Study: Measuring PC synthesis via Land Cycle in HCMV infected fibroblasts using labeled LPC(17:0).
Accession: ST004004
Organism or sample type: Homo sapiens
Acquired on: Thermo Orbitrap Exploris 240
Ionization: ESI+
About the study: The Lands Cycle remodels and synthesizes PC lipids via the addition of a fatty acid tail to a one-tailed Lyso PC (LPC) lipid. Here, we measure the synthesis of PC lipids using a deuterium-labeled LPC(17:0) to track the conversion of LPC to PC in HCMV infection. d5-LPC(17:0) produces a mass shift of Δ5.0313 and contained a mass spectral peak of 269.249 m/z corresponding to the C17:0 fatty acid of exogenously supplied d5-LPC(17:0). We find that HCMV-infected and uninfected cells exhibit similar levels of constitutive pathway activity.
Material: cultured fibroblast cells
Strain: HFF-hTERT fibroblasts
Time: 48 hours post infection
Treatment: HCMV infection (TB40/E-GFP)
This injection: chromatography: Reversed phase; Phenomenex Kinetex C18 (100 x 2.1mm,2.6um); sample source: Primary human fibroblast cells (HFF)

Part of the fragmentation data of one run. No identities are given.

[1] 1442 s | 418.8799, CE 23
(202.0894,100)
(213.8019,47)
(392.1622,48)
(392.3460,51)

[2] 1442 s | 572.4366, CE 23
(88.9781,100)
(113.1286,95)
(244.8804,84)
(323.8134,92)
(358.1223,96)
(384.1656,91)
(467.5388,98)

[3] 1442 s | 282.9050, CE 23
(131.1568,82)
(238.8197,88)
(266.1786,100)

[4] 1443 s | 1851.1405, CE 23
(247.3635,94)
(508.8040,85)
(743.7657,100)
(1062.9313,98)

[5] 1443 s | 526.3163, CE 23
(59.0686,86)
(85.8996,84)
(85.9030,100)
(200.2379,99)
(216.7959,90)
(291.0880,96)

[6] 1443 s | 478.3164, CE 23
(79.9058,57)
(90.0173,49)
(202.0895,100)
(265.0295,63)
(314.6741,52)
(364.2193,52)

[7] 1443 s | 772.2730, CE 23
(88.9780,78)
(107.9670,100)
(166.8636,68)
(200.1713,71)
(309.3032,73)
(518.6296,82)
(602.8415,70)
(638.8460,66)
(653.9887,70)
(660.1611,72)

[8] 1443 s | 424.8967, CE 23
(118.8423,49)
(158.1707,53)
(164.9741,51)
(176.1646,49)
(202.0894,100)
(215.1706,52)
(236.0241,53)
(263.1902,56)
(356.8497,66)
(379.6799,56)

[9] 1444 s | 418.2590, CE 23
(77.9354,77)
(89.9474,77)
(107.9757,83)
(138.1356,93)
(225.0825,87)
(241.1315,89)
(257.1412,100)
(374.0409,81)

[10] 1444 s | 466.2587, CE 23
(52.0056,16)
(61.0854,18)
(83.1116,15)
(228.9663,100)
(228.9776,26)

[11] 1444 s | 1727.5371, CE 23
(158.3599,81)
(163.5107,73)
(184.1301,79)
(215.3492,74)
(497.5573,81)
(667.9040,82)
(706.3834,88)
(1249.7373,90)
(1375.2222,100)
(1403.4326,85)
(1508.0128,94)

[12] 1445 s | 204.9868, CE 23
(70.0772,11)
(88.9779,15)
(91.1290,14)
(115.0592,10)
(187.8893,12)
(204.9868,100)

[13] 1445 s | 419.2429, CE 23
(79.1146,19)
(202.0892,31)
(228.9661,100)
(332.6543,21)

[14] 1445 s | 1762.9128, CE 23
(151.7747,18)
(153.7197,17)
(160.4772,17)
(228.9660,100)
(231.3007,18)
(250.3747,18)
(268.8965,17)
(292.8794,21)
(355.0656,19)
(439.9300,18)
(490.4563,18)
(820.4886,16)
(974.2719,18)
(979.8907,23)
(986.6284,19)

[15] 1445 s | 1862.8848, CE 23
(493.5308,79)
(743.9180,100)

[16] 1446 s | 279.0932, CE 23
(52.5701,5)
(54.5049,6)
(55.9248,5)
(59.1245,6)
(84.6549,5)
(94.2793,6)
(97.1569,6)
(97.7253,6)
(109.3022,6)
(116.6354,6)
(124.5695,6)
(210.6506,6)
(247.6583,7)
(279.0932,100)

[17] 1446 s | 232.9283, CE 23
(71.0897,98)
(120.9565,90)
(143.0545,90)
(229.1380,100)

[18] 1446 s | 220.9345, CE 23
(90.9768,100)
(95.0917,23)
(154.0872,24)

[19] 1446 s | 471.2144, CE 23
(66.0364,12)
(129.0167,12)
(139.0061,12)
(159.8887,16)
(354.1894,15)
(403.8885,13)
(426.9590,15)
(471.2134,100)

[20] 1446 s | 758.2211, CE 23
(89.9402,5)
(107.9667,6)
(125.0763,6)
(202.0895,8)
(221.0846,15)
(225.0434,8)
(239.0950,13)
(281.0506,29)
(295.1038,9)
(299.0613,100)
(341.0174,14)
(355.0703,39)
(359.0280,31)
(414.0004,5)
(415.0361,42)
(429.0884,53)
(475.0056,7)
(492.4600,5)
(503.1082,52)
(530.9467,6)
(595.8907,5)
(623.0074,5)

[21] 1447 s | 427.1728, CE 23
(149.1335,16)
(151.9973,15)
(165.1741,15)
(228.9611,63)
(427.1724,100)

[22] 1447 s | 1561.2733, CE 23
(586.7569,100)
(700.6461,79)
(748.2249,91)
(975.1760,88)
(1050.0719,86)
(1087.7665,85)

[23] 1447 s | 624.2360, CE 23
(85.0411,47)
(135.0019,50)
(202.0894,100)
(272.8474,61)
(613.7113,54)

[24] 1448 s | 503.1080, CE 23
(65.0917,30)
(149.0449,55)
(190.8034,31)
(220.1633,28)
(281.0520,37)
(299.0620,100)
(415.0366,86)

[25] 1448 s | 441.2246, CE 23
(50.9358,3)
(55.0001,3)
(132.8392,3)
(202.0894,5)
(228.9639,3)
(335.3078,4)
(371.9044,3)
(441.2242,100)

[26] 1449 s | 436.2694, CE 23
(54.8938,45)
(118.0413,42)
(126.8380,46)
(157.8612,42)
(228.9672,100)
(418.6640,56)

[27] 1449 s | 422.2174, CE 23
(65.9723,72)
(89.9454,83)
(94.8760,76)
(96.9281,83)
(127.1437,79)
(282.0943,100)
(299.7647,73)
(310.0180,70)
(348.6542,72)

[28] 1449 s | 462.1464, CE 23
(64.0678,82)
(73.0322,74)
(80.8862,80)
(88.9782,100)
(99.0647,88)
(108.8754,67)
(179.9386,92)
(253.2003,77)
(254.1314,76)
(313.0161,82)

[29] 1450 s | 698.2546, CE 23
(109.1051,68)
(118.1501,67)
(195.8775,66)
(228.9672,100)

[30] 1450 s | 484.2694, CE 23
(60.0805,34)
(202.0893,49)
(392.3445,28)
(461.2463,24)
(484.2764,100)
